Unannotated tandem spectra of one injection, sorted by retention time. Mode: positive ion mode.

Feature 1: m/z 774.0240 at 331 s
strong (>30%): 774.0307
weak (<5%): 508.3918

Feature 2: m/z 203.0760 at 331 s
strong (>30%): 160.0886 145.0655 159.0836
medium (5-30%): 188.0803 188.0898 145.0774 161.0943 159.0920
weak (<5%): 85.0083 141.0751 168.1011 146.0774 105.0693 129.0739 117.0748 141.0674 143.0800 173.1019

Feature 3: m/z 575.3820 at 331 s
strong (>30%): 331.0872 530.2724 136.0782 524.7726 114.0912
medium (5-30%): 351.1216 472.0663 554.6769 133.0887 453.3432 329.0755 289.0697 285.2228 493.8816 210.0284 133.0950 446.1201 453.1325

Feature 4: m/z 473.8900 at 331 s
strong (>30%): 157.0506 207.0662 149.0240 265.1042 265.1218
medium (5-30%): 313.7148 118.0983 247.1532 433.2108 121.0280 268.2217 208.0701 459.1746 385.2637 160.0886 268.1357 415.2221 421.1528

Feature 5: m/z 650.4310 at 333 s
strong (>30%): 650.4275 577.9114 641.9374 521.3683 641.4515 642.4792 521.8710 642.4407 465.3315 578.4051 578.4213
medium (5-30%): 464.8215 408.0428 400.8065 500.1455 584.9030 341.2451 528.8666

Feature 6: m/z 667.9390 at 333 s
strong (>30%): 644.1183 432.1608 650.4760 227.1813 617.2477 516.2374 597.2388
medium (5-30%): 646.9393 458.5036 532.1680 606.6816 512.6160 457.2053 525.2393 145.0660 520.1968 604.6926 244.1599

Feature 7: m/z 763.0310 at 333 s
strong (>30%): 763.0356
medium (5-30%): 542.3334 755.0671 265.1764 754.5231 691.9974
weak (<5%): 582.8903 699.4896 574.9116 642.6391 691.0076 721.3899 575.9141 755.0217 496.3603 724.8544 755.5650 643.9796

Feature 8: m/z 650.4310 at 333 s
strong (>30%): 641.9494 577.9187 641.4712 228.1625 521.3647 641.4295 521.8676 341.2480 577.9001 227.1878 578.4341 408.7946 606.4356 464.8195 465.3313 584.9100
medium (5-30%): 528.3638 585.4003

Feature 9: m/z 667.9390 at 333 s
strong (>30%): 646.9714 660.4650 518.8461 519.3845 577.1848 592.2048 631.3660 485.3785 581.4193 646.9448 358.1409 425.2459 404.0760 546.1321 393.2232 490.8146 509.6160 492.2836

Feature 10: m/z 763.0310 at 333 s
strong (>30%): 763.0405
medium (5-30%): 754.5317 755.5581 698.0081 207.0630 754.0335
weak (<5%): 690.9756 697.5703 755.5131 754.4887 586.3911 182.1643 746.3323 643.7150 690.5182 754.8383 584.3939 232.1601

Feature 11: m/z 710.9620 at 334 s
strong (>30%): 477.3005 437.2516 403.2475 629.0730 703.2499 314.2094 668.4979 595.8613 299.0643 133.0944 692.3314 689.9046 693.2552 415.2478 537.1489 100.0818 248.1257 406.2300

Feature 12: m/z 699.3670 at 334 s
strong (>30%): 699.3766
medium (5-30%): 691.9810
weak (<5%): 464.3503 690.9965 586.9392 554.7540 654.1913 521.8448 520.2164 181.0622 682.4443 261.1463 689.4246 560.3087 73.0707 541.1512 586.9122 634.9257

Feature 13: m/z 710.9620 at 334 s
strong (>30%): 524.2598 574.1552 652.4457 693.3205 638.6422 668.5094 442.4146 672.6030 478.2425 654.4509 300.9726 411.1162 635.8746 207.0605 584.8895 617.2827 609.3033 646.9545

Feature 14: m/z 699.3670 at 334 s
strong (>30%): 699.3742
medium (5-30%): 525.2328 691.0005 290.1817
weak (<5%): 556.4038 177.1160 690.9760 513.8810 430.2118 508.6999 660.9593 622.1092 460.3447 358.1715 629.9360 682.1985 549.1946 585.4011

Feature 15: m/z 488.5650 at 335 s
strong (>30%): 290.8846 258.1600 190.0516 285.7388 207.0599 416.7710 435.7986 399.1646 321.0711 127.0883 149.0247 243.1094 347.1141 326.2877 368.7854 321.0806 391.1123 295.1095

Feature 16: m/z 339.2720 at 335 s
strong (>30%): 222.1851 240.1994
medium (5-30%): 223.1876 83.0904 257.2199 200.0999 322.2726 168.0516 187.1542 136.0906 114.0934 284.0257 79.0608 122.1048 119.0883 321.2480
weak (<5%): 70.0677 134.0829

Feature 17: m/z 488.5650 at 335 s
strong (>30%): 321.0764 268.2253 353.1119 293.0889 200.0701 184.1450 228.1575 349.1975 210.1895 293.1091 407.2739 97.0705 431.1719 229.1527 114.0913 360.2753 253.0788 342.1106

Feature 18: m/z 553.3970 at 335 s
strong (>30%): 227.1738 481.3889 381.8181 341.2451 149.0381 322.2520 114.0947 318.7592 535.3329 481.8839 453.3442 296.2587 509.4102 210.1524 490.8947 333.2044 407.8034 368.3001

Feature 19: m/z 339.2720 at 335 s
strong (>30%): 222.1866 240.1981
medium (5-30%): 239.2206 147.1283 257.2156 131.0865 100.1146 109.1043 266.1648
weak (<5%): 147.1192 122.0373 67.0550 321.2632 154.1271 258.1161 129.0236 177.1634 258.2241

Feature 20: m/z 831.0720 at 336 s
strong (>30%): 831.0746
weak (<5%): 701.2418 238.1532 112.1117 653.1719 583.6613 824.0798 795.3051 206.9247 753.5184 669.9138 573.4164 588.5403 558.9631 655.3308 800.2541 292.1320 552.0599

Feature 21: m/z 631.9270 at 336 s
strong (>30%): 510.8539 550.2977 602.3428 402.1812 149.1391 349.1246 501.2417 207.1401 467.3104 423.8141 557.6609 591.2016 385.1466 545.5551 574.3915 615.3397 624.8131 371.2304

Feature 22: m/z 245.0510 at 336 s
strong (>30%): 147.0442 157.0658 129.0686 128.0659 115.0546 119.0479
medium (5-30%): 139.0591 91.0593 131.0686 200.0830 107.0489 132.0563 147.0357 159.0761 158.0665 139.0517 148.0499 171.0905

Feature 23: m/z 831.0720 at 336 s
strong (>30%): 831.0736
weak (<5%): 793.7861 548.3998 465.1556 695.7351 574.8712 575.2073 599.1889 502.2650 127.0752 153.0541

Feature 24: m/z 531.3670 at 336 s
strong (>30%): 207.0667 133.0867 219.1743 369.1533 520.9124 80.0597 526.0539 395.1363 323.1533 502.4153 351.1323 114.1031 445.0552 202.1969 229.0495 362.9606 128.1031 458.2075

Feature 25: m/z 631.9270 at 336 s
strong (>30%): 544.9316 488.8611 586.1284 233.0792 516.2086 207.0620 381.8216 333.0545 369.2523 620.1473 614.2708
medium (5-30%): 489.8907 494.6588 514.2329 568.3170 615.4321 229.1230 510.8920

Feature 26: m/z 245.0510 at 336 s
strong (>30%): 147.0434 157.0647 119.0514 147.0526 217.0889 156.0592 174.0705 185.0688 147.0573
medium (5-30%): 129.0670 202.0704 145.0665 216.0901 185.0523 158.0750 148.0484 128.0562 198.0843

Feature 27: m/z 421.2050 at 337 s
strong (>30%): 277.0724 149.0208 358.1998 189.0556 207.0638 330.2043 149.0305 120.0680 111.0450 404.2122 247.0924
medium (5-30%): 340.2024 360.1819 189.0742 421.2090 265.1154 191.0689 163.1504

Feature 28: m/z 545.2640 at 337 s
strong (>30%): 296.0746 523.8738 114.0904 406.9747 418.3142 268.2154
medium (5-30%): 351.2526 88.0523 435.3099 187.0740 325.7640 207.0711 505.3013 131.1195 516.2910 507.6891 131.0697 215.0862

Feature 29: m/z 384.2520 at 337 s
strong (>30%): 128.0720
medium (5-30%): 114.0891 110.0612 302.1934 161.1055 163.1313 182.1537 284.1974 55.0566 82.0688 171.0118 149.0243 282.1529 366.2694 334.0975 211.1628 303.2009 384.2535

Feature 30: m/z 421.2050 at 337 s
strong (>30%): 277.0748 149.0253 189.0566 247.0944 386.2023
medium (5-30%): 207.0604 404.2273 114.0900 277.0634 335.1114 378.2037 376.2200 359.2135 312.2021 207.0770 322.1796 332.3373 360.1841

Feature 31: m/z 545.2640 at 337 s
strong (>30%): 527.8744 425.6790 294.7133 114.0917 424.0769 389.8156 228.1658 158.1679 435.2210 466.3399 487.6860 539.6563 507.2670 328.2019 446.8471 194.1182 201.1512 350.2671

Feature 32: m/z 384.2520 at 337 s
strong (>30%): 128.0687 229.0526 284.1893 149.0211 207.0788
medium (5-30%): 266.1745 110.0681 302.1979 384.2569 79.0569 210.1521 207.0690 146.0806 159.0853 82.0639 213.1949 110.0629 211.1470

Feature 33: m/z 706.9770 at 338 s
strong (>30%): 634.9551 634.4573 697.9740 699.4924 697.9993 577.9161 698.4911 698.9893 578.4268 397.3020 228.1638 351.7496
medium (5-30%): 222.1705 702.6854 643.4566 690.2889 690.4274 578.4067

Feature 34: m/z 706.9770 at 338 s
strong (>30%): 698.0139 697.9726 521.3702 698.4817 577.9102 634.4637 604.1117 699.5105 349.0919 521.8707 517.9297 635.4439 355.2285 689.1130
medium (5-30%): 341.2425 465.3457 641.9410 487.8260

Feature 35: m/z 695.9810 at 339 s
strong (>30%): 687.5098 566.9404 567.4319 686.9914 687.9791 624.4735 687.4866 623.4520 567.4130 526.2916 210.1449 341.2492 687.0136 624.4351 630.9614 639.9648 432.1604
medium (5-30%): 361.1630

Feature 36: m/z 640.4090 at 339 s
strong (>30%): 640.4058
medium (5-30%): 517.9561 618.4426 302.1096 577.2403 490.3804 626.9131 540.8628 623.5997 606.2995 553.7574 576.4186 606.8723 635.9823 547.3067 576.0997 122.0760 528.3577

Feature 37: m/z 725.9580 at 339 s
strong (>30%): 725.9495
medium (5-30%): 704.4156 712.7721 577.2045 410.6983 410.4432 181.0507 396.2750 580.1823 645.0762 171.0796 138.0456 606.4387 720.4760 328.2433 531.1070 626.0995 708.2300

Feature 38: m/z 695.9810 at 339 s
strong (>30%): 686.9943 623.4620 566.9161 623.9492 114.0947 632.9775 658.3264 517.3669 680.5015 567.4343 624.4810 228.1585 538.1931 295.2104 469.3196 558.4026 468.3353 688.0148

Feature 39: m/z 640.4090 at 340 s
strong (>30%): 496.2493 184.0797 602.1967 592.2987 600.9519 575.4067 631.7796 201.0673 491.0070 335.1988 626.9443 618.4103 624.2131 482.8019 515.3649 397.3198 453.8112 619.3583

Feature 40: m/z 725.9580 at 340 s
strong (>30%): 677.2226 654.9166 454.1688 704.4736 670.4898 499.8547 703.9858 134.0918 363.1777 647.3204 640.9404 410.1347 492.9924 717.3350 563.1234 682.3004 152.0558 421.2646

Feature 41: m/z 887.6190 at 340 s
strong (>30%): 887.6176
weak (<5%): 637.6458 780.3738 754.3486 215.1419 494.3499 606.0359 591.3561 474.2017 758.3501 777.4536 801.2723 644.4366 673.1828 771.4092 821.3392 823.2888 869.0757

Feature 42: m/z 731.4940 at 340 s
strong (>30%): 714.2708 675.3253 668.7555 530.1193 502.1976 688.0005 296.0645 654.0245 626.3176 698.0051 273.1380 468.2822 580.1263 667.2313 629.2390 684.8245 267.0992 373.2215

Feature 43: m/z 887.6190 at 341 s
strong (>30%): 887.6177
weak (<5%): 865.9499 872.5168 812.7719 752.2474 817.8348 745.0248 798.9417 480.1648 822.6973 628.1475 804.1595 831.6279 446.2056 538.1128 626.2485 758.5404 238.0785

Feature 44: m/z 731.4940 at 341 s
strong (>30%): 731.4903
medium (5-30%): 691.3528 586.4806
weak (<5%): 610.7400 437.2368 722.5121 715.2945 565.1719 505.1192 722.5411 727.7279 131.1336 207.0802 713.3550 146.9862 604.1077 568.2853 592.0947

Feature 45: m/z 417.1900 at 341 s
strong (>30%): 399.1994 359.2074
medium (5-30%): 400.2018 301.1646 349.1840 394.2199 393.2175 149.0201 301.0896 306.7473
weak (<5%): 133.0841 343.1894 100.1124 207.0751 335.0965 395.7089 360.2057 360.2268

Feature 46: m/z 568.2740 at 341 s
strong (>30%): 388.7906 445.6770 552.3063 279.9990 114.0999 521.1756 200.0807 359.7624 355.7877 440.3227 206.1179 388.0583 521.7629 512.3600 491.2652 501.1346 489.3713 177.1209

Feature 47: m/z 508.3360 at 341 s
strong (>30%): 114.0889 277.1816 435.8435 508.3326 435.8224 437.3275 114.0948 436.3298 213.2005 379.7764 207.0724 386.1627 323.2453 436.3189 278.0302 323.2336 392.2930 265.0993

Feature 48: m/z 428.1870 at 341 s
strong (>30%): 193.0482 149.0239 237.0775 193.0605
medium (5-30%): 237.0694 263.1251 237.0915 282.1013 341.1494 114.0875 210.1531 277.1424 207.0604 247.1456 112.1108 177.0987 184.0736 189.0195

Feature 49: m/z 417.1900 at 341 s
strong (>30%): 359.2076 399.2031
medium (5-30%): 400.2065 349.1908 89.0637 265.1089 393.2190 395.7161 400.1927 305.1620 189.1016 318.1884 275.1073 393.2042 100.1139 199.1002 403.2362 133.0840

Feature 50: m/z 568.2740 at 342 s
strong (>30%): 511.8722 512.3680 475.0378 538.3120 551.0927 210.1526 383.1817 501.1450 454.3285 104.1102 151.0420 423.3438 340.2495 114.0899 297.1639 469.3244 484.2176 543.8759

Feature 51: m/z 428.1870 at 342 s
strong (>30%): 193.0510 149.0249 237.0804
medium (5-30%): 387.2191 276.2190 412.2956 271.1385
weak (<5%): 207.0827 141.0938 161.1033 112.1188 127.0240 255.0842 315.2990 342.2480 255.1133 410.2672 212.1581

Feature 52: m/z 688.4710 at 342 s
strong (>30%): 573.2623 218.1201 579.4374 543.6511 625.7730 653.2244 456.1881 325.1373 680.3280 678.0715 595.3198 368.1555 642.2526 528.1345 178.1019 616.2622 610.4661 439.0401

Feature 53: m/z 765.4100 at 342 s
strong (>30%): 765.4180
weak (<5%): 223.0669 658.2402 693.9700 747.3351 110.0677 654.8743 529.6433 491.1048 539.8435 679.3826 692.9037 130.0531 581.2328 748.1544 618.6509 721.5834 501.1380

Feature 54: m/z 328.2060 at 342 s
strong (>30%): 114.0949 212.0027
medium (5-30%): 247.1467 140.8800 213.0930 266.2090 126.1303 88.0156 214.1005 246.1517 88.0224 286.1446 131.0913 105.0529 213.0723 97.0732 141.0704 241.0896

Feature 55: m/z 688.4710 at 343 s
strong (>30%): 610.9769 604.6191 516.1138 557.1520 554.7862 662.6855 615.9496 389.1852 526.2625 326.3797 481.7321 617.2792 518.1547 549.2780 619.2990 671.3109 198.0724 504.8548

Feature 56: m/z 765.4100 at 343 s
strong (>30%): 765.4182
weak (<5%): 118.0972 245.1351 144.9955 716.5192 364.2043 521.0876 677.3239 309.7009 585.9164 721.2878 752.0555 753.2635 697.5500 87.0486 558.9828 641.6559 473.2291

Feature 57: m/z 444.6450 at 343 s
strong (>30%): 114.0910 373.2675 439.3723 325.2588 317.8965 114.1003 405.1258 207.1226 276.7265
medium (5-30%): 215.0629 324.7535 428.2718 371.7795 196.1318 316.2332 328.0649 352.9411 363.1596

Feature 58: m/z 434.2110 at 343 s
strong (>30%): 229.0519 114.0944 229.0423
medium (5-30%): 207.0653 207.0752 171.0096 149.0206 83.0860 253.0379 193.0517 217.1572 260.0641 129.0554 392.2856 230.0502 326.2998 201.1643 301.1357

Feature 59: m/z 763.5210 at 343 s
strong (>30%): 763.5259
weak (<5%): 755.0479 754.5363 620.1326 758.0419 696.7950 375.2088 699.5141 641.9540 756.0589 634.9516 646.1588 681.9801 514.2064 709.1686 614.1475 755.5413 198.1292

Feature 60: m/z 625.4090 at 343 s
strong (>30%): 569.7413 596.3950 608.3066 196.0552 327.1229 335.1377 315.0933 578.7353 398.2955 596.4250 397.3075 538.1949 553.8979 585.5786 621.0507 249.1035 523.2780 568.3938

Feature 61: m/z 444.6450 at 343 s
strong (>30%): 114.0913 249.8873 155.1339 228.1635 333.2841
medium (5-30%): 336.1870 276.7227 220.2032 110.1032 121.0993 218.1172 404.1460 253.2353 121.0631 189.1350 196.1784 250.0062 220.1862

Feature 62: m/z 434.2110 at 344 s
strong (>30%): 229.0480 207.0666
medium (5-30%): 229.0661 434.2164 149.0251 171.0083 339.7075 210.1507
weak (<5%): 243.1182 121.0646 213.1885 312.2356 412.1906 220.1919 393.1338 377.1673 119.0604 180.0841

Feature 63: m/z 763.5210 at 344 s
strong (>30%): 763.5317
medium (5-30%): 755.0498 755.0157 699.5135
weak (<5%): 690.9999 755.2855 691.5084 697.9903 437.2534 754.5320 582.3530 454.3265 492.1480 189.1033 671.6071 758.4352 755.4083 577.9023

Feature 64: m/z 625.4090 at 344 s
strong (>30%): 410.9614 361.8706 568.9092 618.4288 355.0990 499.3344 265.1000 336.2274 207.1399 268.2201 378.9855 556.8646 393.0798 418.9459 522.0449 585.1822 615.7338 165.0921

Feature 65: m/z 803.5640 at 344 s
strong (>30%): 803.5690
weak (<5%): 501.1461 715.1949 672.8132 638.2494 602.0110 524.1660 719.2634 593.3221 515.8724 740.2539 372.3945 409.1323 748.0247 758.1199 710.9944 787.1273 688.3544

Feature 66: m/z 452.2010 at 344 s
strong (>30%): 250.1438 314.2217 435.2880 219.1480 185.0260 100.1184 114.0903 364.2214 324.7626 285.0457 429.2297 338.1796 207.0577 324.1784 133.0874 207.0672 353.1665 306.1419

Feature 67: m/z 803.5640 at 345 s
strong (>30%): 803.5676
weak (<5%): 343.2053 705.3105 454.3437 501.1400 471.1704 437.7445 612.2286 641.4998 401.1528 529.2983 795.3334 507.9882 347.2212 408.1449 643.5852 293.1501 794.5188

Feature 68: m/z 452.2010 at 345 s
strong (>30%): 114.0960 301.0099 114.0901 314.0370 207.0654 397.1447 250.1395 331.7273 250.1486 354.1207 435.2307 326.2833 149.0983 216.0648 279.2039 79.0587 339.2689 434.3209

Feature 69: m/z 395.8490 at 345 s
strong (>30%): 100.1176 221.2054 114.0936 279.1909 182.1566 282.0887 253.1420 342.2314 210.1495 239.1569 254.1393 147.0971 347.1976 149.0209 166.0566 236.8621 264.1891
medium (5-30%): 356.2083

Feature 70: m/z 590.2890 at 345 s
strong (>30%): 590.2821 273.1346 422.0849 547.2910 470.1584 265.1064 481.2354 576.3908
medium (5-30%): 337.1512 466.2392 502.1777 560.9470 164.0497 436.3182 442.2596 529.6863 504.3792 207.0755

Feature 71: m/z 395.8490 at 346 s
strong (>30%): 209.1085 200.1320 294.0639 281.1136 355.2076 77.0440 207.0728 235.1577 378.2726 323.2125 114.0887 101.1179 171.1296 267.1315 149.0189 239.1661 112.1172 312.1549

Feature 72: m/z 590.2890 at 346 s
strong (>30%): 581.4257 498.7065 525.8736 125.1024 480.3690
medium (5-30%): 514.3903 563.3339 575.9278 447.7617 526.3676 216.0984 351.2249 207.0773 186.1177 521.0388 468.3297 475.1420 341.0594

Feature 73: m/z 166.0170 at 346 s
strong (>30%): 84.9619 91.0548
medium (5-30%): 121.0702 77.0421 103.0659 121.0270 103.0524 149.0254 123.0518 78.0450 124.0850 101.0411 77.0385 91.0509 139.0885 123.0459 51.0267 75.0271

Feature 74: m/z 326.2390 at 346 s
strong (>30%): 208.1710 226.1854
medium (5-30%): 209.1730
weak (<5%): 209.1656 81.0725 133.1000 204.9782 244.1882 93.0724 109.0723 83.0859 282.2573 131.0880 291.2104 163.1459 213.1899

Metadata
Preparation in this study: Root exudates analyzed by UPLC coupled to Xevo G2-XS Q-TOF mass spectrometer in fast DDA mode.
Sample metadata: run type: pooled QC
Title: CoverCrop RootExudates LCMS/MS DDA
